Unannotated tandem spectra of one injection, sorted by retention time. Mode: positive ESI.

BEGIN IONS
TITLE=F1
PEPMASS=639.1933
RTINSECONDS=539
135.0027 5
168.0573 7
184.8854 5
200.9087 5
200.9503 17
218.9227 7
226.9582 10
231.9207 5
299.0631 7
301.0529 11
301.1329 16
312.2497 6
344.9603 9
352.3132 6
362.9238 5
380.9453 5
392.8792 5
469.3323 5
636.2002 8
637.1546 10
637.1827 12
639.1954 100
END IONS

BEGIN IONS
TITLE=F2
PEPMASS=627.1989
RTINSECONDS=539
158.9719 2
184.8865 2
200.9555 2
216.9210 1
218.9225 2
225.0408 1
226.9517 2
301.1402 47
302.1465 11
311.2949 2
340.3591 2
349.0224 2
349.0611 5
350.0578 1
357.0553 1
560.2589 2
624.1629 1
625.1406 2
625.1901 3
625.2213 3
627.1926 100
END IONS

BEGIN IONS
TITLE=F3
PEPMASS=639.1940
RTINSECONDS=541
125.1323 4
161.0218 4
176.0711 5
184.8951 8
200.9530 12
226.9473 6
234.9473 4
242.8471 5
299.0467 5
301.0722 4
301.1455 12
302.1375 4
315.1314 3
413.3399 3
513.2875 4
578.5027 7
599.1822 3
636.2009 5
637.1162 5
637.2205 13
639.1956 100
END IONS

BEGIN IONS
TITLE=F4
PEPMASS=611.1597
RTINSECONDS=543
165.0962 3
184.0747 3
200.9104 2
200.9499 12
218.9278 3
226.9473 4
242.0083 3
269.2556 3
270.9666 3
301.1223 3
328.3307 3
341.1655 3
356.0807 5
487.2648 2
543.0509 3
609.0751 6
609.1447 20
611.1575 100
END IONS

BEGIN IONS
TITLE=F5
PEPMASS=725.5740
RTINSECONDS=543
158.9693 3
184.0716 2
216.9269 3
226.9475 8
252.8759 2
299.1823 2
301.0595 2
301.1397 100
302.0968 3
302.1395 18
319.1479 3
447.3492 3
447.4222 20
448.4320 7
END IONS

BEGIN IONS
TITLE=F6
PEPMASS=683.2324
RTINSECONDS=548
171.0087 5
223.0681 3
245.0776 100
246.0792 14
247.0916 3
285.0076 5
299.0592 5
303.0171 2
355.0659 9
356.0697 4
359.0265 2
373.0621 2
461.1118 2
461.1400 3
600.1321 2
681.1974 3
681.2252 3
683.2321 42
END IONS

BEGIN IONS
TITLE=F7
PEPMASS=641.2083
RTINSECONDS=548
158.9686 2
165.0956 2
178.8978 2
213.1224 1
226.0387 2
226.9533 2
275.0594 1
283.2036 1
284.0247 1
299.0574 1
301.0634 2
301.1442 2
313.1026 1
359.0152 2
417.0298 2
426.3265 2
498.2674 1
595.3484 1
638.1875 5
639.1843 7
639.3704 1
641.2088 100
END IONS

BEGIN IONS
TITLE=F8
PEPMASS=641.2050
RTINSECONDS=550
123.0578 2
147.1131 3
149.1149 2
158.9692 3
162.9099 3
221.9919 2
264.2456 2
299.0622 2
300.0692 3
345.9757 2
354.9341 2
532.2435 2
620.5906 2
638.1751 3
639.1366 7
639.1840 13
641.2062 100
END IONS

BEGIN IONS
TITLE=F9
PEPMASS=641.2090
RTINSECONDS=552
178.9004 5
184.8900 2
222.8890 2
273.1110 2
301.0894 3
311.2810 2
337.2658 3
548.2629 2
626.4396 2
637.1785 2
638.0876 3
638.1508 9
639.0317 4
639.1905 100
END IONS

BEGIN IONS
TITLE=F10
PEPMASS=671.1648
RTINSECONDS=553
178.9062 1
225.0449 1
252.8747 1
286.0023 1
299.0548 2
301.0568 1
349.0432 1
355.0482 1
356.0716 1
360.0070 1
373.0716 1
587.4156 1
629.3755 1
631.1368 1
632.1319 1
668.4380 1
669.1192 2
669.1989 2
671.1656 100
END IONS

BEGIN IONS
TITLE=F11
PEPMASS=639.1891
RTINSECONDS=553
197.1373 1
301.1428 1
344.9614 1
636.4243 2
637.0518 3
637.1832 32
637.4852 1
639.1923 100
END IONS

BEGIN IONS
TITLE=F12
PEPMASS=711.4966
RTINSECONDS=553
121.1042 4
125.1327 4
142.9331 6
225.0517 4
359.0148 4
665.1706 4
708.1687 4
709.1897 10
709.2751 14
709.5372 9
711.4940 100
END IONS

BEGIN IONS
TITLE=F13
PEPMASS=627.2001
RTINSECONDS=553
202.1160 3
226.9331 3
226.9550 5
299.1240 3
301.1408 100
302.1422 19
303.1493 5
311.2923 3
339.2712 3
342.1793 4
349.0582 14
350.0654 6
559.0031 3
560.2524 3
572.1844 3
624.0260 3
624.1741 5
624.6176 3
625.1750 56
625.3105 4
END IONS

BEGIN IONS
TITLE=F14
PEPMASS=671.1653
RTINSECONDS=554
121.1070 1
162.9110 1
176.0327 1
216.9217 1
223.0661 1
225.0451 1
227.0415 3
233.9390 1
253.0694 1
281.0504 1
286.9972 1
299.0627 3
301.0580 1
349.0807 1
355.0703 2
367.0780 1
587.4149 1
617.1018 2
618.1342 1
619.1115 2
629.3687 5
630.3849 1
631.3893 1
668.2303 1
668.5247 1
669.1350 2
669.1951 4
671.1642 100
END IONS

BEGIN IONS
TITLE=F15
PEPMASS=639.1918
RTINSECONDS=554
158.9612 2
162.9064 3
164.8895 2
164.9102 4
200.9529 3
213.0603 2
299.0480 2
301.1487 3
302.1424 2
314.8477 2
355.0598 4
365.1412 2
370.1310 2
581.1367 2
600.1369 2
636.4214 2
637.0559 3
637.1724 54
637.4604 2
639.1919 100
END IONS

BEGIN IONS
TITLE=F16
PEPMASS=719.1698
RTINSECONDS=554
169.0478 1
225.0314 1
226.9555 1
233.1541 1
239.0893 1
297.1570 1
302.1425 1
356.0722 1
360.0191 1
361.0200 1
375.0686 1
431.0701 1
441.2994 1
497.2841 2
498.2334 1
498.2836 1
691.1345 5
692.1389 6
693.1283 2
694.1209 1
715.2114 1
716.1732 1
716.2111 1
716.2890 1
717.1934 2
717.2597 1
717.5430 1
719.1706 100
END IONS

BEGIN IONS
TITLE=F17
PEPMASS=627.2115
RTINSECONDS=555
158.9708 3
176.0693 2
200.9467 4
301.1402 100
302.1442 24
303.1472 2
305.1022 2
347.1937 3
348.1963 2
348.9999 3
349.0548 16
350.0594 2
355.0717 2
367.0668 2
560.2530 2
625.0410 4
625.1187 5
625.1820 27
625.3172 2
END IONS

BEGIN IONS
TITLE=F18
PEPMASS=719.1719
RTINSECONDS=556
184.8840 2
217.1954 1
226.9582 2
264.2707 1
286.9965 1
345.0158 2
357.0448 1
359.2646 1
361.0284 2
379.9207 1
431.0810 2
438.2016 1
441.2746 1
497.2712 2
577.4519 1
653.1974 1
691.0834 3
691.1455 6
691.4221 1
692.1177 2
692.1689 2
693.1335 4
694.1343 2
716.2094 1
717.1720 3
717.2093 3
717.3403 2
719.1700 100
END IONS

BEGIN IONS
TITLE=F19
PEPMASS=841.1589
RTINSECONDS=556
135.0068 2
146.9861 4
158.9590 4
184.0771 3
200.9635 3
216.9254 3
226.9536 10
294.9528 2
299.0644 3
355.0665 3
359.0149 2
360.0316 2
362.9319 2
417.4699 2
430.9278 3
492.9980 3
841.1591 100
END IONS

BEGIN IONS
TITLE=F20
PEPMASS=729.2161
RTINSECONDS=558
135.0032 4
203.1069 3
211.0052 3
218.9190 4
263.1404 4
284.2947 3
302.1429 4
324.9015 4
379.1825 3
457.3682 3
532.5244 3
560.4997 4
592.5081 3
686.4263 6
687.4261 4
726.1594 5
727.1482 8
727.1989 10
727.2387 11
727.2948 5
729.2161 100
END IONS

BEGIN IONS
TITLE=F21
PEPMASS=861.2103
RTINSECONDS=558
149.1270 6
184.0730 7
184.8826 5
191.0656 5
200.9556 5
216.9147 7
226.9246 6
226.9483 7
232.0258 5
340.2603 5
352.9020 10
369.2306 5
437.1935 5
518.3170 5
796.6305 13
856.9336 6
857.0456 6
857.2083 88
857.6273 6
858.2055 96
858.7015 5
859.0491 5
859.2028 100
861.1990 28
END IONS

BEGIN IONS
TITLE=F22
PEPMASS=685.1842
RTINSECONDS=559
135.0054 1
158.9636 2
216.9230 2
225.0200 1
225.0453 2
226.9496 1
245.0718 1
283.0591 1
285.0084 1
286.0283 1
294.9427 1
299.0708 1
301.0566 2
302.0560 1
303.0331 1
355.0720 2
356.0730 2
357.0665 1
358.0636 1
413.3276 1
560.4975 1
561.4954 1
682.2175 1
683.1594 1
683.2269 2
683.4665 1
683.5204 1
685.1835 100
END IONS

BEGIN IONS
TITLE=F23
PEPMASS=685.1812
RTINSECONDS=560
216.9046 1
223.0665 2
225.0501 3
226.0387 1
226.0594 1
227.0466 2
239.0852 1
245.0784 1
277.0967 1
299.0501 1
300.0609 2
301.0546 1
355.0384 1
355.0662 1
356.0441 1
357.0705 2
358.0674 1
360.0301 1
361.0117 1
373.0924 1
560.4974 4
561.5113 2
627.1506 1
682.2487 1
683.1773 1
683.2224 2
683.5068 1
685.1824 100
END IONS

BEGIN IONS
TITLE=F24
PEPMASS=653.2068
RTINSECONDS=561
158.9708 2
163.1487 2
200.9554 3
224.0580 2
226.9554 4
299.0686 2
609.4191 4
610.4456 4
651.1887 16
653.2093 100
END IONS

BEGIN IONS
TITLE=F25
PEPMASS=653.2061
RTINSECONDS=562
190.0740 3
203.0292 4
216.9226 5
226.9502 7
310.9321 4
362.9786 3
373.2168 4
374.1973 3
374.8650 3
586.4289 3
650.1614 3
651.1389 10
651.1998 16
653.2090 100
END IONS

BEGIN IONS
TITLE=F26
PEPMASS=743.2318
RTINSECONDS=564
131.0872 7
135.0062 5
158.9666 8
167.0586 9
189.1577 6
200.9529 24
245.0839 7
299.0613 5
301.1432 11
326.9006 6
336.9310 6
355.0080 6
521.1514 12
522.1580 7
615.4958 6
739.3375 5
740.2167 6
741.1774 14
741.2339 13
741.3220 7
743.2333 100
END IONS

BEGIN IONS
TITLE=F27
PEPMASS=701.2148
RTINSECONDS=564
223.0562 6
225.0385 15
226.0446 7
226.9169 7
226.9521 25
227.0420 6
293.1209 6
299.0562 4
321.1376 3
355.0726 5
356.0584 3
357.0600 8
359.0352 5
360.0302 3
360.9907 4
416.9662 4
421.2297 7
431.0853 5
560.4681 4
560.5076 4
562.5020 4
698.0337 4
698.1000 5
698.1489 7
698.2009 10
699.1415 7
699.2229 11
701.2126 100
END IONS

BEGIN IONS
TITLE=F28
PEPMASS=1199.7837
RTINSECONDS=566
676.3141 2
729.3008 2
954.5521 2
1197.7479 3
1197.8231 3
1199.7850 100
END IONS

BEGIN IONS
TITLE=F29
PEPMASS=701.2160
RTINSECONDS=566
124.9413 5
167.0386 5
223.0638 7
225.0434 13
226.9555 23
227.0344 9
285.0059 7
293.1234 6
299.0682 9
300.0516 9
301.0679 5
355.0614 6
356.0713 6
361.2213 5
368.8059 5
421.2171 6
430.0685 5
509.0294 6
561.5057 5
657.4076 5
669.0450 7
698.1725 14
698.2575 7
698.9883 6
699.0394 6
699.1946 88
699.2483 35
701.2123 100
END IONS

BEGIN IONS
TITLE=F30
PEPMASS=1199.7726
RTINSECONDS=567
226.9191 7
226.9573 6
418.9730 5
584.9890 5
1197.7529 8
1199.7816 100
END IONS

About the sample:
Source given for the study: animalia
Acquired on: maXis
Preparation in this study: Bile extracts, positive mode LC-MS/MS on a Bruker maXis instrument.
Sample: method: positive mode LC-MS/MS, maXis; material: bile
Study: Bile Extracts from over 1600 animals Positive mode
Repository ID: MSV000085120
